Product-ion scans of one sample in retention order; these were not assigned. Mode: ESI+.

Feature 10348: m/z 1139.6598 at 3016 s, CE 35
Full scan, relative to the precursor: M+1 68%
dominant: 1081.5344
major: 1121.6118
trace: 1111.5938,1082.6073,1053.5813,1010.4768,914.5771

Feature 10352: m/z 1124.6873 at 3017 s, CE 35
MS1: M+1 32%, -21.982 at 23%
dominant: 1066.6562
major: 1106.6360,1065.7642
minor: 1105.5803,995.5966
trace: 1107.6489,1096.6239,1095.6494,1067.7308,1062.6504,1038.5933,994.6443,949.6980,899.6481,864.6116,863.5364

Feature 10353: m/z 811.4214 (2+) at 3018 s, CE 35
dominant: 736.7368
major: 737.3811,680.1640
minor: 1222.4561,1166.5959,1165.5026,1164.4688,1066.4795,793.6230,789.0075,788.2283,722.6962,680.9307,666.4826
trace: 1359.6422,1223.5529,1221.4139,1067.3933,1065.4326,995.4378,994.4288,802.1729,794.5170,780.3351,738.0170,728.2042,727.5975,723.5585,714.6154,671.5406,665.8215,555.3260,456.2511,439.1390,421.3672,308.2053

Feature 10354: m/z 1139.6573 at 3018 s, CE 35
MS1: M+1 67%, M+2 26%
dominant: 1081.5314
major: 1121.5859
trace: 1122.4526,1111.6477,1082.4640,1053.6553,1010.4380,914.5580

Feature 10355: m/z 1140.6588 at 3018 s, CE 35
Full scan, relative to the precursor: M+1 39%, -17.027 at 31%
dominant: 1082.5947,1081.5989
major: 1122.5685,1121.5681
trace: 1112.5883,1111.4771,1083.5867,1054.5742,1053.5962,1011.4963,1010.4845,914.4769,879.5482

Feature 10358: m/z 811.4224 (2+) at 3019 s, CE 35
dominant: 736.9152
major: 680.2415
minor: 1222.5034,1166.4551,1165.4353,1164.4558,1066.4991,793.6021,788.9986,788.3314,728.0705,723.5099,722.7648,680.9675,666.2383
trace: 1359.5679,1223.6790,1221.4729,1137.5017,1067.5527,1065.5171,995.4954,994.5976,802.0592,794.4066,780.6808,779.8000,737.9231,728.8701,672.0021,666.9383,657.8771,533.4739,456.3487,439.1675,308.2349

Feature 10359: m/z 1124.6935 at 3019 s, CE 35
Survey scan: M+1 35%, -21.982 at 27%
dominant: 1066.6085
major: 1106.5841
minor: 1065.7363,995.6244
trace: 1107.7378,1096.6337,1067.5298,1062.6139,1038.6920,994.6931,949.5946,899.4738,864.5183

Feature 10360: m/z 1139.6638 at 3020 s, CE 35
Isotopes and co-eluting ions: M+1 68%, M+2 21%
dominant: 1081.5657
major: 1121.5747
trace: 1122.5842,1111.5012,1082.4966,1053.5852,1010.5508,914.4480

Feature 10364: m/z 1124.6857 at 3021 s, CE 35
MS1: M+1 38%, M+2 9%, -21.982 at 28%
dominant: 1066.6155
major: 1106.5994,1065.7682
minor: 1105.5842,995.5735
trace: 1096.7137,1095.8047,1067.5791,1062.6516,1038.6434,1037.6788,994.5745,949.5972,899.5586,864.5376,863.3715

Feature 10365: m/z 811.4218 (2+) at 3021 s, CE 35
dominant: 736.7579
major: 737.4949,680.1847
minor: 1222.6237,1221.9083,1165.5457,1164.4841,1066.5259,1065.6254,793.6227,789.0027,788.3102,723.6041,722.8042,681.0427,666.8367,666.2133
trace: 1359.6219,1223.6670,1167.5171,1166.5427,1067.5256,995.4034,994.3003,802.1479,794.4860,780.2145,728.0974,714.4625,682.1858,671.7417,538.2864,456.2172,439.1990,309.1854,308.2235

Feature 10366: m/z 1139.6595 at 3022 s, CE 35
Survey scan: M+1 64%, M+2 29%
dominant: 1081.5646
major: 1121.5500
trace: 1122.5609,1111.5485,1082.5566,1053.5707,1010.5308,914.5055

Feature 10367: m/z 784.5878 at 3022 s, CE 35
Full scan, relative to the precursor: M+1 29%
dominant: 643.4719,502.4317,283.2327
major: 739.4208,523.9756,522.3351,504.5507,459.2252,342.7433
minor: 767.1002,752.6816,731.7131,714.8141,685.5132,674.6063,672.4621,655.6866,653.6108,625.7931,622.7629,606.4251,590.4872,553.7697,528.1819,524.5834,520.4914,505.8848,501.3536,485.3549,455.2100,440.4875,421.7891,365.9851,353.3303,315.2180,277.9211

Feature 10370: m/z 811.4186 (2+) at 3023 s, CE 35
dominant: 736.7741
major: 788.5488,737.5001,680.2064
minor: 1222.5212,1166.6241,1165.5522,1164.5361,1066.4409,1065.4288,995.5469,793.6865,722.8683,680.9399,666.3361
trace: 1359.5446,1358.5066,1223.6173,1221.5475,1137.5695,1067.3955,994.6038,802.1375,794.6337,780.2477,728.4947,727.7978,723.6729,681.8813,672.1319,611.9693,555.2239,538.3813,456.1355,439.3521,308.1560

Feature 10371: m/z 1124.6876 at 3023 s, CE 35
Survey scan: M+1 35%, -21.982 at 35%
dominant: 1066.6184
major: 1106.6178
minor: 1065.8556,995.6444
trace: 1096.6730,1067.6078,1062.6582,1038.6208,1037.9218,994.6580,949.6417,864.5038

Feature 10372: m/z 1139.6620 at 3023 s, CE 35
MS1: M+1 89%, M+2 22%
dominant: 1081.5338
major: 1121.5811
trace: 1111.6733,1082.6587,1053.5332,1010.5464,914.6471,879.3223

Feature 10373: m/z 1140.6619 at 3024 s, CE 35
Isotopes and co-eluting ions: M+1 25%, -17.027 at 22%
dominant: 1082.5605,1081.5499
major: 1122.6165,1121.5835
trace: 1112.5851,1111.6818,1083.4958,1078.6710,1054.5865,1053.5693,1011.6277,1010.4952,915.4811,914.4430,879.3801

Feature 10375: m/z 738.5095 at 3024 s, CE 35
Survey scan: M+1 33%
dominant: 597.4493

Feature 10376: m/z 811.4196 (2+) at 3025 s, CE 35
dominant: 736.9374
major: 680.2800
minor: 1222.4326,1165.5165,1164.4600,1066.4930,793.6393,788.4727,728.0758,722.8308,680.9696,666.1571
trace: 1223.4789,1221.5574,1166.5217,1067.4568,1065.5068,995.4256,994.3793,802.4543,801.8531,794.4056,789.4469,737.9763,723.4984,682.6330,671.4963,666.9011,555.1736,456.2492,439.2072,308.2454

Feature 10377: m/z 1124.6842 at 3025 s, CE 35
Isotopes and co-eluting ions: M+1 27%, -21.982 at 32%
dominant: 1066.5990
major: 1065.5822
minor: 1106.6411,1105.8026,995.6241
trace: 1096.6085,1067.5426,1062.7974,1038.6624,1037.6656,994.5271,949.6967,899.5386,864.4901,863.4329

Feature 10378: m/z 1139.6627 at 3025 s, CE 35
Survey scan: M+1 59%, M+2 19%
dominant: 1081.5839
major: 1121.5532
trace: 1111.5015,1082.5674,1053.5596,1010.5793,914.6366

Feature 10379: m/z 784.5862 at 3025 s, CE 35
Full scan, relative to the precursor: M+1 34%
dominant: 643.3847,553.9931,524.2966,523.3100,504.2455,502.3420
major: 767.5576,725.6963,654.4118,579.8239,522.0246,501.2623,325.6575,283.3164
minor: 766.7073,765.2031,728.2150,713.6967,694.1290,630.5550,623.4158,622.3071,618.2380,610.3987,601.3847,599.6016,581.2499,560.9336,559.0086,539.1630,488.0138,485.3195,468.7290,456.2739,444.7205,319.2665

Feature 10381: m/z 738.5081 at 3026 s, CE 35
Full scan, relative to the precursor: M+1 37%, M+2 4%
dominant: 597.4323

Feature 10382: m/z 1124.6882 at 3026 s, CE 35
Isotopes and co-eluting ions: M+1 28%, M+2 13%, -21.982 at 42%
dominant: 1066.6702
major: 1106.6284,1065.8834
minor: 1105.7397,995.6245
trace: 1107.6007,1096.5555,1095.6118,1067.7114,1062.7061,1038.6829,1037.6555,994.6257,949.7145,899.6295,864.4833,863.5040

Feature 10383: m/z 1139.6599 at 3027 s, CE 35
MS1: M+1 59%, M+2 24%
dominant: 1081.5205
major: 1121.5991
trace: 1122.6792,1111.6892,1082.5774,1053.6187,1010.4634,914.4203

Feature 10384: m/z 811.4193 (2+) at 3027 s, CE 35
dominant: 736.9174
major: 788.5371,680.2576
minor: 1222.5128,1165.5110,1164.5325,1066.4548,793.6211,737.8947,723.0305,681.0310,666.2401
trace: 1359.6766,1223.4910,1221.5917,1166.6140,1137.6023,1067.3989,1065.4041,995.5066,994.5059,802.0529,794.6497,789.4606,764.3993,728.9760,728.1318,722.2859,691.4248,671.3493,667.0728,539.2045,538.3246,439.2371,421.3879,308.3933

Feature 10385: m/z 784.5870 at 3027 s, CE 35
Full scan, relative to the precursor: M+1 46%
dominant: 524.4044,523.3751,501.3738
major: 766.3404,761.5781,643.5020,522.3015,504.3282,502.3557
minor: 765.3500,759.4493,755.8735,750.3012,748.3161,738.5108,702.3021,699.4328,673.2628,668.8747,642.6663,601.6660,601.0182,591.9839,584.8068,574.2990,553.5589,550.0524,545.3358,525.5203,520.2649,518.4410,503.3909,485.4257,484.1101,395.3890,351.3445

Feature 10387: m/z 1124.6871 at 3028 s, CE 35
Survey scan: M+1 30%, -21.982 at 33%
dominant: 1066.6346
major: 1106.6620,1065.7728
minor: 1105.6746,1038.6418,995.5835
trace: 1096.6019,1095.8533,1067.6409,1062.7029,994.5585,949.6508,898.7262,864.5792,863.6240

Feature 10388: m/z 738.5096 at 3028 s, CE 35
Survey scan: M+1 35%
dominant: 597.3946

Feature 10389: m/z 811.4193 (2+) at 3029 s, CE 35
dominant: 736.9644
major: 680.5567
minor: 1222.5597,1166.5903,1165.5271,1164.4756,793.6205,788.5366,722.8408,679.9149,666.2169
trace: 1359.6422,1223.6555,1221.4475,1137.6576,1067.5708,1066.4521,1065.2721,996.4376,995.3932,994.3185,802.5673,801.8632,794.3536,789.3482,780.7200,738.0232,728.9894,728.0458,723.5889,666.9389,538.3165,456.2647,308.2000

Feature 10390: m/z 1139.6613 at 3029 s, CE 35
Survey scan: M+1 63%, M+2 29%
dominant: 1081.5638
major: 1121.5796
trace: 1122.6079,1111.6633,1082.6101,1053.5743,1010.6311,914.5713

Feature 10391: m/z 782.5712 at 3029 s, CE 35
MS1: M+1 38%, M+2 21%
dominant: 524.4072,522.4667,502.2076,283.3160
major: 766.4305,643.6391,485.3959
minor: 748.5265,742.3102,740.3477,738.2353,731.2264,725.2115,710.5189,693.5053,650.3143,643.0168,625.5540,616.4843,601.4724,591.2712,584.2839,553.0632,530.3392,525.1603,523.2286,520.5076,504.5489,502.9540,501.0733,470.1508,462.7719,387.4387,369.1635,327.0728,319.2401

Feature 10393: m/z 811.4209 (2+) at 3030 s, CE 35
dominant: 736.9486
major: 680.2200
minor: 1222.6107,1165.4933,1164.5679,1066.5347,793.5820,788.4882,737.8922,722.8019,680.9856,666.2457
trace: 1223.5857,1221.7610,1166.5243,1067.4935,1065.4453,996.4930,995.3525,994.2791,802.2842,779.9684,729.3210,728.3994,723.4609,714.8162,672.0137,666.8764,556.1620,555.3791,456.2216,439.2323,308.2716

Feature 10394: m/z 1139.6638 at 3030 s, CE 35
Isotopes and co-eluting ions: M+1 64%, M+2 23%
dominant: 1081.5420
major: 1121.5945
trace: 1122.6656,1111.6904,1082.6545,1053.5310,1010.6057,914.5636

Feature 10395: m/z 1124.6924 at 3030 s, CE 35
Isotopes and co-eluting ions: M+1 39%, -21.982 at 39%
dominant: 1066.6105
major: 1106.6318,1065.6968
minor: 995.5745
trace: 1105.7408,1096.6760,1067.5983,1062.7930,1038.5850,1037.6229,994.5845,899.5070,864.4893

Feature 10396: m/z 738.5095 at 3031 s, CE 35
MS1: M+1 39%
dominant: 597.3905

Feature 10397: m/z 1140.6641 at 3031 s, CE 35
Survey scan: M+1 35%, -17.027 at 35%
dominant: 1082.5688
major: 1122.5919,1081.5876
minor: 1121.6372
trace: 1123.7085,1112.5790,1111.5459,1083.6289,1080.9857,1054.5378,1053.5884,1011.5286,1010.4688,915.4476,914.4774

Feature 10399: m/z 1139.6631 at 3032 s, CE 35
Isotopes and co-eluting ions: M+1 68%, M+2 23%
dominant: 1081.5177
major: 1121.5791
trace: 1122.6049,1111.6938,1082.5369,1053.4990,1010.4944,914.5742,879.3955

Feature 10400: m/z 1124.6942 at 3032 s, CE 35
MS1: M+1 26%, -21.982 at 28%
dominant: 1066.6166
major: 1106.5538
minor: 1065.7570,995.7227
trace: 1096.4835,1067.5698,1062.8499,1038.6211,994.7979,899.3000,864.4352,863.5331

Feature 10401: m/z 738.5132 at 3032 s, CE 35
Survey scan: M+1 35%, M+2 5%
dominant: 597.3807

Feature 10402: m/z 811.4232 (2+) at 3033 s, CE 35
dominant: 736.9378
major: 680.3316
minor: 1222.5271,1165.5116,1164.4941,793.9280,788.4770,722.8026,666.2803
trace: 1359.7235,1223.5219,1221.4626,1166.5920,1066.4291,1065.4012,995.4299,994.4778,801.9796,794.5989,793.2888,789.3679,737.9247,728.5053,727.8213,723.5483,714.6402,681.5313,667.1193,533.5625,456.1808,308.2031

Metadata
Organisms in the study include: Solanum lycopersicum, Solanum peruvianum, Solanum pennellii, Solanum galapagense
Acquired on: LTQ-FT (Thermo Fisher Scientific)
Sample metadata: cultivar: LA1589; organism: Solanum pimpinellifolium; tissue: fruit
Title: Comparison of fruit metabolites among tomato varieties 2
